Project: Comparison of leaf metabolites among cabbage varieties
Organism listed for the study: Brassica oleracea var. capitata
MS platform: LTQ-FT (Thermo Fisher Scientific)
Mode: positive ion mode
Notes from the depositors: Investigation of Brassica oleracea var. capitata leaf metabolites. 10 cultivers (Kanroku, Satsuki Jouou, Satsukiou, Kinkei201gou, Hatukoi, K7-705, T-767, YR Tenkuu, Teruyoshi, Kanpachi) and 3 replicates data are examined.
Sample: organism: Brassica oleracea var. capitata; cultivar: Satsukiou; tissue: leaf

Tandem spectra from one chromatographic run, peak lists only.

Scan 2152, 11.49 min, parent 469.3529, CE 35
5-25%:
452.443 423.059 407.087 397.118 374.749 371.255 356.657 354.375 338.220 334.942 310.318 293.239
25-60%:
381.455
>60%:
450.997

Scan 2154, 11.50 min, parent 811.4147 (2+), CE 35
5-25%:
1222.567 1165.584 1164.546 1065.509 801.783 793.148 788.524 787.786 737.490 722.669 680.990 666.119
25-60%:
680.120
>60%:
736.607

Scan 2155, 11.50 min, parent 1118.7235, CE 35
>60%:
486.995

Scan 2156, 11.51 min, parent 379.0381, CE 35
25-60%:
309.997
>60%:
310.992

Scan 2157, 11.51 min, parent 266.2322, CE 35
<5%:
224.221 195.105
5-25%:
222.880 222.125 220.187 175.058 174.193 166.078 137.115
25-60%:
250.861 249.037 248.107
>60%:
238.022 202.104

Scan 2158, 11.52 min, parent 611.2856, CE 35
5-25%:
579.310 450.208 437.149 399.279 369.309 366.214 236.167 196.229 195.086
25-60%:
578.235 448.214 397.277
>60%:
449.213 398.270

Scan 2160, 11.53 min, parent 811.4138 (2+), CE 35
<5%:
1222.588 727.771
5-25%:
1221.569 1165.554 1164.553 1065.559 793.519 788.220 737.488 722.717 681.006 666.091
25-60%:
680.104
>60%:
736.687

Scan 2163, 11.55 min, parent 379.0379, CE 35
25-60%:
309.997
>60%:
310.958

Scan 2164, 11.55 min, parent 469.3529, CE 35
5-25%:
452.706 447.200
25-60%:
437.032 432.995 394.227 376.894 354.017 348.666 321.070 280.998 202.243 174.986
>60%:
450.969 423.143

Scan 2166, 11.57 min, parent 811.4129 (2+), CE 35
5-25%:
1221.594 1165.583 1164.585 1065.503 801.742 793.207 788.527 787.909 737.470 722.691 681.015 665.802
25-60%:
680.083
>60%:
736.611

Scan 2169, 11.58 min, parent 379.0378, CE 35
25-60%:
309.980
>60%:
310.977

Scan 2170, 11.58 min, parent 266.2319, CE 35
5-25%:
251.136 248.982 223.055 220.921 220.054 192.174 174.055 166.132 136.992 136.116 119.160
25-60%:
247.937
>60%:
238.010 202.049

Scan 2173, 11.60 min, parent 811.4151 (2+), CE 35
5-25%:
1222.663 1221.660 1166.562 1165.609 1164.582 1065.476 801.744 793.703 788.251 722.678 666.129
25-60%:
736.359
>60%:
737.028 680.280

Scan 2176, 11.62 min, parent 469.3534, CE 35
5-25%:
450.662 408.206 303.772
25-60%:
452.239 423.405 409.854 321.064 315.012 307.175 302.088 298.354
>60%:
411.281 340.088 338.086

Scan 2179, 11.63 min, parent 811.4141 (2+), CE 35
<5%:
1066.514
5-25%:
1222.686 1166.526 1165.596 1164.544 1065.556 794.039 788.379 737.460 722.814 679.766 666.138
25-60%:
680.467
>60%:
736.666

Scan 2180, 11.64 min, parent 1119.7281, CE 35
25-60%:
991.825
>60%:
1035.634 876.968

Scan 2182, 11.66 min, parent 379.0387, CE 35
25-60%:
309.962
>60%:
310.950

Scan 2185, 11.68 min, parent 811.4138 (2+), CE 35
5-25%:
1222.595 1165.597 1164.548 1066.503 1065.452 794.072 789.092 788.234 723.037 679.833 666.149
25-60%:
737.539 680.484
>60%:
736.684

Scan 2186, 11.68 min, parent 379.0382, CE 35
25-60%:
309.966
>60%:
310.932

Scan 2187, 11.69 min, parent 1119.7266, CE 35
>60%:
828.699

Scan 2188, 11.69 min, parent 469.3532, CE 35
5-25%:
448.833 375.828
25-60%:
441.104 345.186 338.945 338.078 332.980 282.151 250.946
>60%:
451.229 433.172 429.337 423.114 288.337

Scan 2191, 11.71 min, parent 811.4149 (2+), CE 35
5-25%:
1222.680 1165.574 1164.603 1065.471 793.250 788.569 787.805 727.731 722.659 680.909 666.164
25-60%:
736.268 680.123
>60%:
737.015

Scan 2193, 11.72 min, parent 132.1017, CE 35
>60%:
86.144

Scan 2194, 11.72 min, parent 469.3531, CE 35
5-25%:
452.208 442.177 434.237 425.093 423.993 403.407 305.080 297.346 284.317
25-60%:
320.219
>60%:
451.090 423.068 337.806 245.226

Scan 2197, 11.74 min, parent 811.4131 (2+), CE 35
5-25%:
1222.620 1165.613 1164.603 1065.502 801.781 793.210 788.558 787.884 737.558 722.694 680.968 666.101
25-60%:
680.141
>60%:
736.614

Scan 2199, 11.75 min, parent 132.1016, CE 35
>60%:
86.168

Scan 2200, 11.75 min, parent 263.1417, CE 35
5-25%:
260.277 246.286 227.203 199.020 194.843 175.215 172.092 166.065 165.076 145.107
25-60%:
173.049
>60%:
245.037 234.998 217.166

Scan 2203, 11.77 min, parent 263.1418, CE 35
>60%:
132.139

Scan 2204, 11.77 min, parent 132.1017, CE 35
>60%:
86.161

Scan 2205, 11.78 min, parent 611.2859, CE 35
5-25%:
579.351 450.269 437.160 436.186 399.285 369.241 366.209 365.265 195.126
25-60%:
578.210 448.176 397.275
>60%:
449.205 398.299

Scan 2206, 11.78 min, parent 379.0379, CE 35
25-60%:
309.997
>60%:
310.979

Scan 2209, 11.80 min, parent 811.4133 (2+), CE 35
5-25%:
1165.539 1164.514 1066.550 1065.489 801.701 793.188 788.533 787.838 737.457 722.646 681.016 666.138
25-60%:
680.109
>60%:
736.600

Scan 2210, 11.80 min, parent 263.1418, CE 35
<5%:
245.145
>60%:
132.142

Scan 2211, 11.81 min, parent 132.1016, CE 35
>60%:
86.132

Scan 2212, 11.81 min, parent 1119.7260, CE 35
25-60%:
1005.249 785.808 682.322
>60%:
1087.658 1008.085 948.726 815.688

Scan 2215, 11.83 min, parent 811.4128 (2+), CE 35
5-25%:
1222.537 1221.588 1165.571 1164.544 1066.616 793.914 789.024 788.303 723.216 679.826 666.183
25-60%:
737.461 680.532
>60%:
736.684

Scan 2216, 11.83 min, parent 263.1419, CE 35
>60%:
132.136

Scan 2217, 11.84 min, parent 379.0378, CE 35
25-60%:
309.949
>60%:
310.958

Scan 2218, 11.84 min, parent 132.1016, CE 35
>60%:
86.122

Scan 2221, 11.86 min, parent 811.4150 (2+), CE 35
<5%:
801.750
5-25%:
1221.679 1165.569 1164.505 1065.463 793.245 788.506 787.869 737.526 722.684 680.988 666.146
25-60%:
680.116
>60%:
736.619

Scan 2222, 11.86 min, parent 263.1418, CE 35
<5%:
244.972
>60%:
132.095

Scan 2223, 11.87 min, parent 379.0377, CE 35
25-60%:
309.990
>60%:
311.045

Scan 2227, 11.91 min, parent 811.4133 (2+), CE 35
5-25%:
1222.624 1221.594 1165.666 1164.505 1065.505 801.726 793.236 788.081 737.465 722.616 681.007 666.179
25-60%:
680.095
>60%:
736.613

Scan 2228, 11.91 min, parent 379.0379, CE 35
25-60%:
309.946
>60%:
310.956

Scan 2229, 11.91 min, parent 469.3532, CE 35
5-25%:
451.234 423.035 405.273 389.126 382.362 371.097 365.059 353.226 333.247 320.997 307.059 290.944
25-60%:
444.983
>60%:
351.117

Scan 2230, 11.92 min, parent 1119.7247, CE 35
25-60%:
763.406
>60%:
910.470 655.479

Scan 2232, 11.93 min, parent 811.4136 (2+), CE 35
5-25%:
1221.519 1165.580 1164.563 1065.500 801.816 794.117 793.284 788.211 737.471 722.640 679.816 666.507
25-60%:
680.498
>60%:
736.606

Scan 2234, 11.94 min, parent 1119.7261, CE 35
>60%:
962.622

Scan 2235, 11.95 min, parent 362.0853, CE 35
>60%:
136.048

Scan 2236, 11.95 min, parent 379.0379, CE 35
25-60%:
309.953
>60%:
310.946

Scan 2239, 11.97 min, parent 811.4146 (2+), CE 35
5-25%:
1221.557 1165.558 1164.545 1065.516 801.768 793.591 788.618 787.876 737.505 722.714 680.883 666.136
25-60%:
680.102
>60%:
736.651

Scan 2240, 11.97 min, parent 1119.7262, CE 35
>60%:
1088.655 1086.936 782.071 602.304

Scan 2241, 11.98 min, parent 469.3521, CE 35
<5%:
383.009 353.070 317.102 286.072 234.117
5-25%:
460.932 450.953 445.368 348.789 307.167 235.109
>60%:
350.956

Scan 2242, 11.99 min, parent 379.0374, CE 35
25-60%:
310.023
>60%:
310.983

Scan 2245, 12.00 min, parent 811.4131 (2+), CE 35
5-25%:
1221.562 1165.572 1065.478 793.206 788.518 787.854 722.621 680.975 666.572 665.925
25-60%:
1164.492
>60%:
737.058 736.337 680.067

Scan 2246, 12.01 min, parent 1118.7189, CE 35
>60%:
1074.741

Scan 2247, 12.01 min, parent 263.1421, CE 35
>60%:
132.089

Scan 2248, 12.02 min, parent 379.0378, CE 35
25-60%:
310.009
>60%:
310.972

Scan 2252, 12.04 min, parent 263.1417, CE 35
5-25%:
86.213
>60%:
132.096

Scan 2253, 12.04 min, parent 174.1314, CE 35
<5%:
133.107
5-25%:
159.189 157.167 154.169 144.180 142.151 132.050 130.060 128.092 118.136 110.095
>60%:
156.008

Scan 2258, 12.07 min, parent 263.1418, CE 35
5-25%:
86.172
>60%:
132.141

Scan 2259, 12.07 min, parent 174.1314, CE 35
<5%:
127.081 98.121
5-25%:
164.985 133.163 113.076 90.068
25-60%:
130.149 128.114
>60%:
157.183 114.078

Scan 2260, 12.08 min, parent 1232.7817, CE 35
>60%:
995.524

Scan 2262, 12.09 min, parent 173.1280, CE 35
<5%:
143.039 117.048
5-25%:
155.148 145.142 132.103
>60%:
156.126

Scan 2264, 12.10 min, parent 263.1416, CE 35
5-25%:
86.238
>60%:
132.134

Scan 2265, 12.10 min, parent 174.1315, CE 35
5-25%:
139.031 133.006 84.934
25-60%:
132.159 114.097
>60%:
157.165 156.097 128.154

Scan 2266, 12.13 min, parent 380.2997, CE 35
5-25%:
249.135
>60%:
311.894

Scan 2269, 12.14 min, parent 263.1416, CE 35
5-25%:
86.215
>60%:
132.144

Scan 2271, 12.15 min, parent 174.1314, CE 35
<5%:
152.143 132.925
5-25%:
142.137
25-60%:
157.121 145.924 132.121
>60%:
156.152

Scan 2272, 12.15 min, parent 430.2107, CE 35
<5%:
413.352 412.189 366.218 364.403 230.014 182.082
5-25%:
418.806 324.263 315.022 312.320 248.938 137.131 131.992
>60%:
298.991

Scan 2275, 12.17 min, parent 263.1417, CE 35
5-25%:
86.179
>60%:
132.140

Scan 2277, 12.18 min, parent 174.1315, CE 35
<5%:
131.137
5-25%:
145.926 133.111
25-60%:
132.153 128.144
>60%:
157.192 156.086 130.110

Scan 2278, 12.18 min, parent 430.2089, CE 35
<5%:
413.219 381.711 321.973
5-25%:
412.124 384.084 329.897 315.261 312.013 309.175 173.128 132.178
25-60%:
182.142 137.170
>60%:
298.968

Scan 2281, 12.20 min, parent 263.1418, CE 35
5-25%:
86.195
>60%:
132.130

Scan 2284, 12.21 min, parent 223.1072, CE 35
<5%:
182.120 178.134 165.120 163.207 153.127
5-25%:
209.061 205.137 187.226
25-60%:
195.131 177.062
>60%:
207.086

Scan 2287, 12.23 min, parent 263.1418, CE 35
5-25%:
86.148
>60%:
132.128

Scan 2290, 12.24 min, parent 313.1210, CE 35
<5%:
165.166
>60%:
182.071

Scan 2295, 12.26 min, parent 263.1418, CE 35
5-25%:
86.184
>60%:
132.172

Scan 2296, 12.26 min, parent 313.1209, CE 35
>60%:
182.105

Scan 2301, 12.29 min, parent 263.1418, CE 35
5-25%:
86.228
>60%:
132.133

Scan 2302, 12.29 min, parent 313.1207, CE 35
<5%:
285.040
>60%:
182.155

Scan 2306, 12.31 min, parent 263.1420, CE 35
5-25%:
86.224
>60%:
132.147

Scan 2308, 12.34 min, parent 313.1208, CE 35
<5%:
247.157
5-25%:
295.033 285.078
>60%:
182.144

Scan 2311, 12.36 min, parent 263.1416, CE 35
5-25%:
244.943 217.081
>60%:
132.124

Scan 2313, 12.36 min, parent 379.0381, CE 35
25-60%:
309.924
>60%:
311.005

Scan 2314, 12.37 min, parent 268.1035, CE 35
>60%:
136.085

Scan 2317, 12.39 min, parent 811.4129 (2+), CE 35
5-25%:
1221.599 1165.561 1164.549 1065.443 801.708 793.646 788.112 737.453 723.067 722.381 680.956 666.135
25-60%:
680.077
>60%:
736.591

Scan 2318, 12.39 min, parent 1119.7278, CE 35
>60%:
1022.037 485.289

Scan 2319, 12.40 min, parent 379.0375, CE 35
25-60%:
309.949
>60%:
310.942

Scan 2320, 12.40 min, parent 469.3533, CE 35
5-25%:
452.306 424.013 408.241
25-60%:
451.478 402.778 397.782 387.846 371.123 369.288 351.088 297.750 234.079
>60%:
338.035 306.103

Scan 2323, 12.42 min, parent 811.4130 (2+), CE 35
5-25%:
1222.604 1221.594 1165.516 1164.473 801.864 793.747 788.518 787.813 737.562 722.665 680.947 666.082
25-60%:
680.133
>60%:
736.633
